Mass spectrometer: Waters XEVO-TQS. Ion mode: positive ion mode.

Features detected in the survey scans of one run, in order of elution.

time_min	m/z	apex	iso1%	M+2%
5.36	144.829	3.9e6	-	-
5.36	112.104	3.7e6	-	-
5.36	87.447	3.6e6	-	-
5.36	143.612	3.5e6	-	-
5.36	97.182	3.4e6	-	-
5.36	182.228	3.2e6	-	-
5.36	183.316	2.5e6	-	-
5.36	125.424	2.4e6	-	-
5.36	112.872	2.3e6	-	-
5.38	97.053	3.7e6	-	-
5.38	111.655	3.3e6	-	-
5.38	177.297	3.1e6	-	-
5.38	116.202	2.6e6	-	-
5.40	177.233	3.5e6	-	-
5.40	185.238	3.4e6	-	-
5.40	60.420	2.8e6	-	-
5.41	166.602	3.6e6	-	-
5.41	126.129	3.5e6	-	-
5.41	125.681	3.2e6	-	-
5.41	166.346	2.8e6	-	-
5.41	125.809	2.3e6	-	-
5.43	183.573	6.0e6	-	-
5.43	73.613	4.1e6	-	-
5.43	161.159	3.9e6	-	-
5.45	121.646	3.6e6	-	-
5.45	157.381	3.4e6	-	-
5.45	184.981	3.2e6	-	-
5.45	182.932	2.9e6	-	-
5.46	123.631	3.6e6	-	-
5.46	55.616	2.9e6	-	-
5.48	199.262	4.0e6	-	-
5.48	166.282	3.4e6	-	-
5.48	159.302	3.0e6	-	-
5.48	173.519	2.8e6	-	-
5.48	126.065	2.8e6	-	-
5.48	166.538	2.7e6	-	-
5.50	144.188	4.5e6	-	-
5.50	112.168	4.2e6	-	-
5.50	116.074	4.1e6	-	-
5.50	156.420	3.4e6	-	-
5.50	74.318	3.1e6	-	-
5.51	184.533	5.6e6	-	-
5.51	140.922	4.4e6	-	-
5.51	161.223	3.7e6	-	-
5.51	122.350	3.6e6	-	-
5.51	140.666	3.5e6	-	-
5.51	111.976	3.1e6	-	-
5.51	198.622	2.6e6	-	-
5.53	143.804	3.8e6	-	-
5.53	96.861	3.8e6	-	-
5.53	185.174	3.8e6	-	-
5.53	141.627	3.0e6	-	-
5.53	239.413	2.6e6	-	-
5.55	200.351	3.8e6	-	-
5.55	198.750	3.7e6	-	-
5.55	203.809	3.6e6	-	-
5.55	85.205	3.3e6	-	-
5.55	112.296	2.9e6	-	-
5.55	120.877	2.8e6	-	-
5.56	199.070	4.6e6	-	-
5.56	304.599	4.2e6	-	-
5.56	165.962	4.0e6	-	-
5.56	144.316	3.6e6	-	-
5.56	165.770	3.3e6	-	-
5.56	185.302	3.0e6	-	-
5.56	96.797	2.8e6	-	-
5.58	204.193	4.4e6	-	-
5.58	305.560	3.9e6	-	-
5.58	115.690	3.7e6	-	-
5.58	144.252	3.5e6	-	-
5.58	125.873	3.5e6	-	-
5.58	84.757	3.2e6	-	-
5.58	126.193	3.0e6	-	-
5.58	284.493	2.9e6	-	-
5.58	283.724	2.8e6	-	-
5.58	283.788	2.6e6	-	-
5.58	138.553	2.5e6	-	-
5.60	144.060	4.1e6	-	-
5.60	300.629	3.9e6	-	-
5.60	143.932	3.8e6	-	-
5.60	111.911	3.7e6	-	-
5.60	85.077	3.6e6	-	-
5.60	141.243	3.5e6	-	-
5.60	98.526	3.2e6	-	-
5.60	284.109	3.2e6	-	-
5.60	284.173	3.0e6	-	-
5.60	183.124	2.9e6	-	-
5.60	284.301	2.9e6	-	-
5.60	182.868	2.9e6	-	-
5.60	97.630	2.9e6	-	-
5.60	121.198	2.6e6	-	-
5.61	283.660	4.6e6	-	-
5.61	299.669	4.6e6	-	-
5.61	165.514	4.5e6	-	-
5.61	161.031	3.9e6	-	-
5.61	300.693	3.9e6	-	-
5.61	160.903	3.3e6	-	-
5.61	182.292	2.9e6	-	-
5.63	166.026	5.0e6	-	-
5.63	98.014	4.4e6	-	-
5.63	204.257	4.3e6	-	-
5.63	199.262	4.2e6	-	-
5.63	161.159	3.6e6	-	-
5.65	188.504	4.8e6	-	-
5.65	141.755	3.6e6	-	-
5.65	143.676	3.5e6	-	-
5.65	84.949	3.2e6	-	-
5.65	177.041	3.0e6	-	-
5.65	142.139	2.9e6	-	-
5.65	141.499	2.7e6	-	-
5.65	140.666	2.6e6	-	-
5.66	167.051	4.0e6	-	-
5.66	143.868	3.8e6	-	-
5.66	183.060	3.8e6	-	-
5.66	143.996	3.8e6	-	-
5.66	165.706	3.6e6	-	-
5.66	198.686	3.6e6	-	-
5.66	165.642	3.0e6	-	-
5.66	181.972	2.7e6	-	-
5.68	96.989	3.3e6	-	-
5.68	111.847	3.2e6	-	-
5.68	170.957	2.5e6	-	-
5.70	144.445	3.5e6	-	-
5.70	143.356	3.2e6	-	-
5.70	141.563	3.1e6	-	-
5.70	116.074	2.8e6	-	-
5.70	182.932	2.6e6	-	-
5.70	96.669	2.6e6	-	-
5.70	113.064	2.4e6	-	-
5.71	278.602	5.0e6	-	-
5.71	144.381	3.6e6	-	-
5.71	187.607	3.5e6	-	-
5.71	176.849	3.2e6	-	-
5.71	170.829	2.6e6	-	-
5.73	204.065	4.8e6	-	-
5.73	144.124	3.8e6	-	-
5.73	182.036	3.2e6	-	-
5.73	96.733	3.0e6	-	-
5.73	177.297	2.5e6	-	-
5.73	125.937	2.3e6	-	-
5.75	204.321	4.2e6	-	-
5.75	203.937	3.8e6	-	-
5.75	199.710	3.7e6	-	-
5.75	203.873	3.7e6	-	-
5.75	121.005	3.6e6	-	-
5.75	143.740	3.5e6	-	-
5.75	142.587	2.9e6	-	-
5.75	204.449	2.7e6	-	-
5.75	112.296	2.7e6	-	-
5.75	99.295	2.6e6	-	-
5.75	145.341	2.6e6	-	-
5.75	143.548	2.4e6	-	-
5.76	204.001	4.8e6	-	-
5.76	166.154	4.8e6	-	-
5.76	203.680	4.3e6	-	-
5.76	161.351	3.5e6	-	-
5.76	176.913	3.1e6	-	-
5.76	161.287	2.6e6	-	-
5.76	166.602	2.6e6	-	-
5.76	159.302	2.1e6	-	-
5.78	160.711	3.8e6	-	-
5.78	177.169	3.3e6	-	-
5.78	279.434	3.1e6	-	-
5.78	121.070	2.7e6	-	-
5.80	204.385	4.2e6	-	-
5.80	158.597	4.2e6	-	-
5.80	188.568	3.7e6	-	-
5.80	166.538	3.0e6	-	-
5.80	111.719	3.0e6	-	-
5.80	148.735	2.2e6	-	-
5.81	187.735	5.2e6	-	-
5.81	204.129	4.2e6	-	-
5.81	116.010	3.2e6	-	-
5.81	173.583	2.9e6	-	-
5.81	171.149	2.8e6	-	-
5.83	96.925	3.3e6	-	-
5.83	166.474	2.9e6	-	-
5.83	157.381	2.6e6	-	-
5.83	174.095	2.3e6	-	-
5.85	96.861	3.0e6	-	-
5.85	148.991	2.6e6	-	-
5.85	73.613	2.5e6	-	-
5.86	117.547	4.8e6	-	-
5.86	183.124	4.1e6	-	-
5.86	166.346	3.2e6	-	-
5.86	97.502	2.4e6	-	-
5.88	140.794	4.4e6	-	-
5.88	74.254	4.4e6	-	-
5.88	198.878	4.1e6	-	-
5.88	183.188	3.3e6	-	-
5.88	183.252	3.3e6	-	-
5.88	85.205	3.2e6	-	-
5.88	115.946	3.2e6	-	-
5.88	100.128	2.9e6	-	-
5.88	97.182	2.9e6	-	-
5.88	195.099	2.4e6	-	-
5.90	166.730	5.1e6	-	-
5.90	279.370	4.7e6	-	-
5.90	345.259	4.2e6	-	-
5.90	167.307	3.8e6	-	-
